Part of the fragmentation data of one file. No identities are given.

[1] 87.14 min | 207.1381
- '207.1381' '100'
